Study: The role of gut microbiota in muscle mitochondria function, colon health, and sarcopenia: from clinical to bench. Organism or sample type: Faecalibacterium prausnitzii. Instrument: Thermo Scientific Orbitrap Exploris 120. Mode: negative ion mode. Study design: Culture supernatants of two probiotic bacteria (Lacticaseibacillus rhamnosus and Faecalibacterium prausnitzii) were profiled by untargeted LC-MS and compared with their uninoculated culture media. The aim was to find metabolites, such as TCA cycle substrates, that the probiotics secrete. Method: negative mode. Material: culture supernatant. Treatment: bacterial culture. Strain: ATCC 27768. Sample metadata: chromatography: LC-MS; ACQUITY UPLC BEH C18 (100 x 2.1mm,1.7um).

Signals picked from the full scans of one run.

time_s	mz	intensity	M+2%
203	661.3	2.5e5	-
204	175.1	2.3e6	-
204	409.7	2.1e6	-
204	161.0	1.7e6	-
204	841.4	1.2e6	-
204	255.1	1.1e6	-
204	775.3	3.1e5	-
204	281.2	1.4e5	-
204	343.1	2.1e6	-
204	246.1	1.7e6	-
204	293.1	8.2e5	-
205	425.1	1.5e6	-
205	796.3	8.4e5	-
205	589.1	6.8e5	-
205	328.1	6.2e5	-
205	818.3	4.0e5	-
206	855.1	2.6e6	-
206	281.1	2.0e6	-
206	1072.1	1.3e6	-
206	456.1	1.3e6	-
206	660.3	6.8e5	-
206	243.1	6.2e5	-
206	686.0	2.8e6	-
206	1014.0	2.8e6	-
206	1043.1	2.8e6	-
206	990.1	2.5e6	-
206	604.0	1.6e6	-
206	538.0	1.6e6	-
206	1096.0	1.5e6	-
206	1125.1	1.3e6	-
206	905.5	1.3e6	-
206	835.5	1.1e6	-
206	876.5	1.1e6	-
206	73.6	1.1e6	-
206	920.0	1.0e6	-
206	127.0	1.0e6	-
206	794.5	1.0e6	-
206	864.5	1.0e6	-
206	198.1	9.3e5	-
206	1178.0	8.0e5	-
